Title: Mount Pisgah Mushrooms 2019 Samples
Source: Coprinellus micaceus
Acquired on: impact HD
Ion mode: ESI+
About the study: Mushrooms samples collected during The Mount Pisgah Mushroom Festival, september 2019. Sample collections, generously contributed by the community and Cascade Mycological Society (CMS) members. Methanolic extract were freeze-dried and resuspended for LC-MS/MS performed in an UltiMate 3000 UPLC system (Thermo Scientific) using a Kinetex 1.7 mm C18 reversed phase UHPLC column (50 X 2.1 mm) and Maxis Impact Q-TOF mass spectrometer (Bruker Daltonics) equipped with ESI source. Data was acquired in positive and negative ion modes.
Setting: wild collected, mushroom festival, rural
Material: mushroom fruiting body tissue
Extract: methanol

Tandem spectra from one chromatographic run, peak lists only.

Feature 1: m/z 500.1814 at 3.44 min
397.114:1.00
185.078:0.87
456.190:0.83
265.050:0.34
398.118:0.25
457.192:0.24
184.070:0.21
186.084:0.15
239.049:0.14
273.098:0.13
223.037:0.12
105.042:0.12
124.991:0.11
125.999:0.11
257.059:0.10
120.055:0.09
399.112:0.08
266.052:0.08
86.067:0.07
117.044:0.07
497.319:0.06
198.987:0.06

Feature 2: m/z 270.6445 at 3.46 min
127.007:1.00
186.086:0.59
171.001:0.44
230.079:0.32
185.078:0.21
151.089:0.14
136.037:0.12
152.989:0.11
249.127:0.10
177.107:0.09
107.058:0.07
170.107:0.07
128.012:0.07
107.023:0.06
187.088:0.06
165.027:0.06
149.072:0.06
95.021:0.06
83.055:0.06
245.093:0.06
165.107:0.06
177.027:0.06

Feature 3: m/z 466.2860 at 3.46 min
466.287:1.00
420.279:0.45
110.044:0.22
156.054:0.21
421.282:0.13
159.070:0.13
248.161:0.11
422.292:0.10
170.039:0.08
194.146:0.06
272.163:0.05
464.271:0.05
200.125:0.05
130.040:0.04
255.134:0.04
95.031:0.04
187.066:0.04
185.078:0.03
120.054:0.03
86.067:0.03
402.269:0.03
139.088:0.03

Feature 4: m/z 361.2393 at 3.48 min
148.089:1.00
361.240:0.79
315.232:0.13
149.092:0.11

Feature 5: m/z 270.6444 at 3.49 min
127.007:1.00
186.086:0.63
171.001:0.28
230.080:0.26
185.079:0.26
136.038:0.19
223.115:0.15
151.089:0.10
163.089:0.09
152.990:0.08
128.010:0.08
125.999:0.08
95.021:0.08
249.127:0.07
187.087:0.07
110.044:0.07
170.106:0.06
107.023:0.06
145.078:0.06
81.039:0.05
107.059:0.05
129.003:0.05

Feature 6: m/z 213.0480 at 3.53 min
185.051:1.00
213.048:0.52
186.036:0.24
158.038:0.14
130.040:0.07

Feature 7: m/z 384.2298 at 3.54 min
212.110:1.00
166.101:0.17
213.114:0.13
184.113:0.12
142.026:0.11
226.164:0.09
172.056:0.09
120.054:0.09
272.171:0.08
228.142:0.07
185.078:0.07
127.007:0.06
121.038:0.06
130.038:0.05
194.099:0.04
144.055:0.04

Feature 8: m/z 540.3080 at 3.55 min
494.301:1.00
417.214:0.87
495.305:0.30
184.070:0.29
496.314:0.23
418.217:0.22
437.241:0.22
127.007:0.18
186.085:0.17
185.078:0.15
230.079:0.14
498.331:0.13
261.128:0.12
121.039:0.11
435.226:0.10
145.020:0.10
260.119:0.10
399.204:0.09
476.291:0.08
497.318:0.08
291.182:0.07
384.233:0.07

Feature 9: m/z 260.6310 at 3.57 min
185.078:1.00
127.007:0.62
125.999:0.47
170.054:0.44
235.116:0.34
186.085:0.33
177.108:0.27
107.022:0.25
229.071:0.24
230.079:0.14
124.974:0.14
171.001:0.12
104.078:0.12
121.038:0.11
171.096:0.11
157.043:0.10
151.980:0.09
124.991:0.09
152.989:0.08
107.057:0.07
86.066:0.07
174.045:0.07

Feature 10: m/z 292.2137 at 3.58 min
292.214:1.00
274.203:0.64
290.199:0.40
110.043:0.39
107.023:0.37
121.040:0.32
120.055:0.27
136.051:0.25
105.041:0.25
132.056:0.22
186.071:0.20
151.090:0.20
246.210:0.20
127.008:0.19
275.205:0.19
176.124:0.17
109.038:0.17
161.111:0.16
131.058:0.16
130.039:0.16
93.042:0.16
91.025:0.16

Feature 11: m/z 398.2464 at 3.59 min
226.127:1.00
180.118:0.20
179.014:0.15
198.131:0.13
227.131:0.12
156.043:0.11
396.227:0.10
283.083:0.10
148.089:0.09
395.226:0.07
185.079:0.05

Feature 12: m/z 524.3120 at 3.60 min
421.246:1.00
480.321:0.74
403.234:0.37
422.250:0.29
127.007:0.28
481.324:0.27
209.094:0.21
185.078:0.20
482.335:0.15
186.085:0.13
404.238:0.10
145.019:0.08
419.230:0.07
423.247:0.06
478.305:0.06
263.109:0.06
121.040:0.06
281.119:0.05
354.192:0.05
120.055:0.05
405.241:0.05
184.071:0.04

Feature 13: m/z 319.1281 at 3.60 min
277.116:1.00
231.107:0.69
146.011:0.47
108.028:0.33
319.129:0.26
163.040:0.20
233.123:0.17
164.024:0.13
278.119:0.10
148.027:0.09
186.082:0.07
120.030:0.07
118.014:0.07
232.110:0.07
110.044:0.06
136.026:0.06
175.042:0.04

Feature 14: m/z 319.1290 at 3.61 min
277.116:1.00
231.108:0.77
146.012:0.73
108.029:0.44
233.123:0.25
319.130:0.23
163.039:0.22
164.024:0.19
148.028:0.13
278.119:0.13
186.083:0.13
136.026:0.11
232.110:0.11
120.028:0.09
81.014:0.08
110.044:0.08
118.014:0.07
158.039:0.07
200.050:0.06
147.016:0.06
86.067:0.05
186.033:0.05

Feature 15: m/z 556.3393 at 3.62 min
185.078:1.00
512.349:0.81
127.007:0.30
513.352:0.29
186.084:0.22
435.262:0.10
514.351:0.08
451.257:0.05
184.071:0.05
187.076:0.05
249.128:0.04
510.334:0.04

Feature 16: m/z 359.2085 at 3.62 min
200.109:1.00
142.062:0.11
144.042:0.10
201.113:0.10
156.115:0.10
248.091:0.05
132.041:0.05

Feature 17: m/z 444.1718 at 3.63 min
309.075:1.00
158.095:0.63
121.039:0.54
160.075:0.46
284.210:0.43
185.078:0.43
130.025:0.41
232.163:0.38
327.085:0.34
330.169:0.27
291.064:0.27
154.135:0.26
295.212:0.26
86.067:0.26
186.085:0.25
114.064:0.24
299.091:0.22
426.164:0.22
310.079:0.22
84.050:0.20
277.202:0.19
147.090:0.19

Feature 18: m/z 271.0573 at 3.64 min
243.061:1.00
195.036:0.57
225.049:0.50
167.039:0.39
185.051:0.26
169.055:0.17
244.064:0.13
271.056:0.07
196.039:0.07
181.056:0.06
226.052:0.06
213.048:0.06
197.051:0.06
168.043:0.05
142.041:0.04
140.025:0.04
211.032:0.04

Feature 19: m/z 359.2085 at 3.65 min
200.109:1.00
132.041:0.20
142.062:0.15
201.113:0.10
156.116:0.06

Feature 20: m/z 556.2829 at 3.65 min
185.078:1.00
512.348:0.96
186.085:0.40
127.007:0.39
513.350:0.36
294.149:0.31
510.330:0.30
309.174:0.22
497.209:0.21
451.258:0.20
469.212:0.17
435.262:0.11
293.198:0.10
511.332:0.10
295.154:0.09
514.351:0.09
310.179:0.08
230.079:0.07
121.040:0.07
419.229:0.07
425.183:0.07
498.208:0.07

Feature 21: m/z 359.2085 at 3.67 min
200.109:1.00
132.041:0.27
142.062:0.21
248.092:0.19
201.113:0.10
96.053:0.08
156.116:0.07

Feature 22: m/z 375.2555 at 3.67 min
375.256:1.00
148.089:0.95
329.248:0.18
149.092:0.09

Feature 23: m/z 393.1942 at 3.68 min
200.110:1.00
132.041:0.25
201.113:0.13
142.063:0.12
198.166:0.09
178.066:0.07
84.051:0.05
156.116:0.05
120.054:0.04

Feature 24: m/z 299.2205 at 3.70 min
200.146:1.00
154.136:0.75
128.046:0.17
286.034:0.12
201.149:0.10
155.139:0.08
188.073:0.07
142.061:0.07
140.119:0.06
127.007:0.06
98.068:0.06
86.067:0.05
295.121:0.05
144.079:0.04

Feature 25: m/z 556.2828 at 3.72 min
453.215:1.00
512.291:1.00
294.149:0.86
309.174:0.63
451.258:0.40
510.332:0.35
513.294:0.34
454.218:0.30
435.205:0.29
327.186:0.28
127.007:0.26
295.154:0.21
310.177:0.15
185.078:0.14
269.140:0.14
452.260:0.12
271.120:0.11
436.208:0.11
121.040:0.10
514.296:0.10
186.086:0.09
511.338:0.09

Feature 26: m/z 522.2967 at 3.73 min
478.306:1.00
419.231:0.64
185.078:0.63
479.308:0.33
480.317:0.28
145.020:0.27
421.243:0.25
127.007:0.22
321.152:0.19
420.233:0.19
186.084:0.12
293.199:0.09
121.039:0.08
295.214:0.07
482.337:0.07
322.152:0.06
422.248:0.06
303.139:0.05
401.217:0.05
481.322:0.05
113.044:0.04

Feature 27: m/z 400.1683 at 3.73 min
267.088:1.00
285.099:0.98
153.032:0.81
116.044:0.40
298.189:0.36
252.180:0.27
268.091:0.23
286.101:0.22
299.192:0.18
121.039:0.17
239.136:0.17
286.187:0.15
91.025:0.14
185.080:0.13
254.195:0.12
154.035:0.12
398.223:0.11
240.181:0.11
243.117:0.10
105.042:0.09
127.006:0.09
253.183:0.08

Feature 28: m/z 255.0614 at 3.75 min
213.048:1.00
181.056:0.50
227.065:0.46
185.051:0.36
209.053:0.31
214.052:0.11
154.042:0.09
186.035:0.08
228.068:0.06
182.057:0.05
210.056:0.04

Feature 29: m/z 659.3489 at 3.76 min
186.086:1.00
230.079:0.59
185.078:0.34
430.253:0.23
554.266:0.20
613.341:0.11
615.356:0.09
187.089:0.09
121.038:0.08
231.082:0.07
614.341:0.06
127.007:0.06
555.272:0.06
618.258:0.05
431.256:0.05
184.071:0.05
188.082:0.04
556.279:0.04
657.335:0.04

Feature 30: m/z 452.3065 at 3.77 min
450.234:1.00
156.054:0.49
110.044:0.47
452.306:0.33
404.226:0.28
121.039:0.20
185.078:0.16
319.135:0.14
406.301:0.12
186.085:0.11
183.070:0.10
120.054:0.09
95.031:0.09
405.228:0.07
273.122:0.06
450.293:0.06
159.069:0.06
407.302:0.06
153.043:0.06
222.095:0.05
230.087:0.05
323.196:0.05

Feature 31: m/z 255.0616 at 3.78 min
181.056:1.00
227.065:0.77
209.053:0.55
154.042:0.17
182.058:0.11
213.048:0.10
228.069:0.10
210.056:0.07

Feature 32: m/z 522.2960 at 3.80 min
480.320:1.00
478.306:0.68
421.245:0.61
185.079:0.58
419.229:0.55
127.007:0.43
145.019:0.38
186.086:0.35
479.309:0.27
481.325:0.22
170.039:0.21
121.039:0.20
482.333:0.19
295.212:0.14
420.232:0.14
422.250:0.12
277.201:0.11
522.304:0.11
293.197:0.10
403.234:0.09
308.212:0.09
353.221:0.09

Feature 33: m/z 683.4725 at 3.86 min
353.220:1.00
351.205:0.30
354.225:0.23
355.233:0.08
352.207:0.06

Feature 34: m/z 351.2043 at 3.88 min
351.204:1.00
349.189:0.13
185.077:0.12
105.041:0.11
121.040:0.09
235.134:0.09
186.084:0.08
140.046:0.08
189.127:0.08
127.007:0.07
109.073:0.07
188.124:0.06
333.195:0.06
120.054:0.05
208.113:0.05
107.058:0.05
126.000:0.05
81.040:0.04
166.065:0.04
93.038:0.04
125.069:0.04
164.087:0.04

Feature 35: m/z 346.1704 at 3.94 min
346.171:1.00
232.096:0.96
234.132:0.23
233.100:0.16
188.124:0.16
235.136:0.05
120.054:0.04

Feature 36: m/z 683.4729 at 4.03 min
353.221:1.00
354.224:0.22
351.205:0.12

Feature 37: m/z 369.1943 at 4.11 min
243.062:1.00
351.173:0.42
225.051:0.30
271.058:0.28
255.074:0.24
273.087:0.20
253.047:0.20
261.087:0.17
185.078:0.16
324.122:0.15
244.064:0.13
121.039:0.13
208.114:0.12
333.162:0.11
195.041:0.10
125.999:0.10
367.291:0.10
237.062:0.09
272.060:0.09
231.074:0.08
367.233:0.08
352.179:0.08

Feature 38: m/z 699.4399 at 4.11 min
369.189:1.00
387.198:0.64
353.221:0.50
370.192:0.25
388.201:0.14
354.224:0.12
371.191:0.07
699.436:0.06
351.177:0.06
367.234:0.05
375.204:0.05
367.180:0.04

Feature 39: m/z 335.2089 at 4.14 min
185.078:1.00
125.999:0.30
186.129:0.21
335.208:0.20
170.053:0.19
127.007:0.18
317.196:0.18
186.084:0.18
140.120:0.13
229.071:0.09
230.078:0.08
120.055:0.05
237.113:0.05
159.094:0.05
171.061:0.05
157.044:0.04
333.160:0.04

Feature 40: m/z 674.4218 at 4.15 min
185.078:1.00
630.431:0.25
230.079:0.23
674.421:0.23
186.084:0.21
631.433:0.12
229.071:0.10
187.076:0.04

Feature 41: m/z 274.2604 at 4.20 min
274.260:1.00
256.249:0.18
88.046:0.10
106.059:0.09
102.063:0.04
230.231:0.04
70.033:0.03
257.253:0.03
212.220:0.01
91.025:0.01
105.043:0.01
147.093:0.01
133.077:0.01
93.039:0.01
119.058:0.01
107.060:0.01

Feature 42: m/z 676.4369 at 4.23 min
185.078:1.00
367.236:0.62
632.445:0.31
676.437:0.29
230.079:0.28
186.084:0.20
133.040:0.16
633.449:0.14
121.039:0.14
229.071:0.11
368.240:0.08
313.095:0.08
335.209:0.06
459.175:0.06
433.158:0.06
187.076:0.05
614.433:0.04

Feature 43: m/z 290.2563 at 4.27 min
242.232:1.00
290.256:0.42
88.046:0.19
243.236:0.13
95.055:0.13
107.021:0.11
105.042:0.10
145.077:0.09
93.041:0.09
151.089:0.08
95.019:0.05
81.040:0.05
133.075:0.05
118.060:0.05
187.092:0.05
81.003:0.05
131.061:0.05
149.075:0.05
145.043:0.05
135.093:0.05
275.188:0.04
161.110:0.04

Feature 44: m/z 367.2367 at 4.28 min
367.236:1.00
365.221:0.12
365.099:0.03
107.058:0.03
185.077:0.02
337.062:0.02
119.060:0.02
127.008:0.02
297.133:0.02
174.105:0.02
206.137:0.02
186.084:0.02
220.114:0.02
209.097:0.02
121.038:0.02
345.189:0.02
207.095:0.02
225.093:0.01
163.054:0.01
152.048:0.01
145.078:0.01
222.132:0.01

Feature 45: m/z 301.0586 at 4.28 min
301.059:1.00
286.034:0.18
258.038:0.18
230.041:0.11
137.035:0.10
152.995:0.08
229.033:0.05
135.020:0.05
164.997:0.04
139.015:0.03
257.029:0.03
272.055:0.03
241.035:0.03
161.038:0.02
259.041:0.02
287.038:0.02
269.027:0.02
121.037:0.02
255.054:0.02
245.063:0.02
136.998:0.02
231.044:0.01

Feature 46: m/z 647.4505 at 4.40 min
335.209:1.00
336.213:0.20
333.194:0.18
121.039:0.05
334.197:0.05
337.224:0.04

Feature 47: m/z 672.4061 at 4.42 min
185.078:1.00
628.414:0.26
230.079:0.21
186.084:0.21
672.405:0.19
629.417:0.14
229.072:0.10
630.424:0.06
335.209:0.06
187.076:0.05

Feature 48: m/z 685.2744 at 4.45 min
685.274:1.00
348.996:0.78
337.264:0.52
330.985:0.27
269.026:0.23
256.944:0.22
531.267:0.20
194.984:0.20
176.972:0.17
338.267:0.13
439.217:0.10
335.209:0.10
667.263:0.08
423.036:0.07
532.273:0.07
593.223:0.06
350.001:0.06
251.015:0.05
274.954:0.05
339.269:0.04
367.234:0.04
513.259:0.04

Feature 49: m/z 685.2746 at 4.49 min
685.273:1.00
348.997:0.67
337.264:0.49
330.984:0.24
256.944:0.21
269.025:0.21
194.984:0.17
176.972:0.16
531.267:0.16
338.267:0.14
335.209:0.13
184.053:0.10
439.216:0.09
667.266:0.07
367.237:0.06
349.999:0.05
423.037:0.05
251.015:0.05
593.224:0.05
532.270:0.05
336.212:0.04
368.237:0.04

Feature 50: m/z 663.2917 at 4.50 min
337.264:1.00
338.267:0.25
154.988:0.24
229.031:0.07
234.961:0.05
173.000:0.05
211.019:0.04

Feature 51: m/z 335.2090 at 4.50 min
335.209:1.00
176.123:0.26
185.078:0.07
333.193:0.05
195.081:0.05
127.006:0.04
177.125:0.03
107.058:0.03
161.099:0.02
170.052:0.02
125.998:0.02
135.055:0.02
186.083:0.02
109.074:0.02
133.077:0.01
229.067:0.01
93.040:0.01
288.125:0.01
131.059:0.01
121.064:0.01
128.013:0.01
147.092:0.01

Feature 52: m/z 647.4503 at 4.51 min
335.209:1.00
336.212:0.20
337.224:0.14
333.193:0.06

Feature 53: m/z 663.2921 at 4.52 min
337.264:1.00
154.988:0.25
338.267:0.25
229.030:0.07
234.961:0.06
335.209:0.06
173.000:0.05

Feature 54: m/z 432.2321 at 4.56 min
119.059:1.00
135.056:0.72
107.058:0.29
120.063:0.12
136.059:0.08
91.025:0.06
129.030:0.06
133.041:0.04
147.042:0.04

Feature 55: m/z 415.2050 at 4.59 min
119.059:1.00
413.280:0.75
297.063:0.57
205.033:0.24
107.057:0.21
135.056:0.18
179.014:0.13
247.071:0.12
164.996:0.12
299.079:0.10
120.063:0.10
353.189:0.09
371.202:0.07
100.047:0.07
91.025:0.06
105.039:0.06
104.043:0.06
298.066:0.06
259.074:0.05
133.040:0.05
235.070:0.05
121.039:0.04

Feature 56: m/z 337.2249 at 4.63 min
335.209:1.00
176.123:0.67
337.223:0.24
120.055:0.15
95.056:0.08
177.127:0.05
134.071:0.05
109.075:0.04

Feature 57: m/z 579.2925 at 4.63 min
154.988:1.00
337.264:0.37
335.210:0.36
263.223:0.24
98.956:0.17
337.226:0.14
245.211:0.12
338.267:0.11
95.057:0.09
109.074:0.08
317.052:0.08
336.213:0.07
81.039:0.05
123.091:0.05
135.092:0.05
264.227:0.05
149.109:0.05
107.059:0.04
175.129:0.04

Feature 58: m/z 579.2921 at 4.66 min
335.209:1.00
154.988:0.88
337.262:0.67
336.212:0.24
263.224:0.21
98.956:0.15
473.194:0.15
338.268:0.15
95.056:0.15
110.044:0.13
121.037:0.11
245.212:0.11
156.054:0.10
109.074:0.08
337.224:0.07
81.038:0.07
576.377:0.07
317.053:0.07
231.115:0.07
474.195:0.07
175.126:0.06
161.112:0.06

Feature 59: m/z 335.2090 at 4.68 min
335.209:1.00
333.194:0.55
81.040:0.09
95.057:0.08
109.075:0.05
137.036:0.05
93.041:0.05
105.042:0.04
133.077:0.04
67.021:0.04
107.058:0.04
119.059:0.04
127.009:0.03
185.080:0.03
91.025:0.03
176.121:0.03
69.038:0.03
186.087:0.03
161.110:0.03
294.229:0.03
123.093:0.03
177.143:0.03

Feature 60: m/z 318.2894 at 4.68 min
282.266:1.00
300.277:0.38
264.255:0.31
270.265:0.31
252.254:0.23
318.289:0.20
283.269:0.16
254.269:0.15
95.057:0.11
301.281:0.07
81.040:0.07
271.270:0.06
97.072:0.06
83.055:0.06
109.075:0.05
256.249:0.05
265.255:0.05
253.256:0.05
93.041:0.05
107.058:0.04
79.024:0.04
60.012:0.04
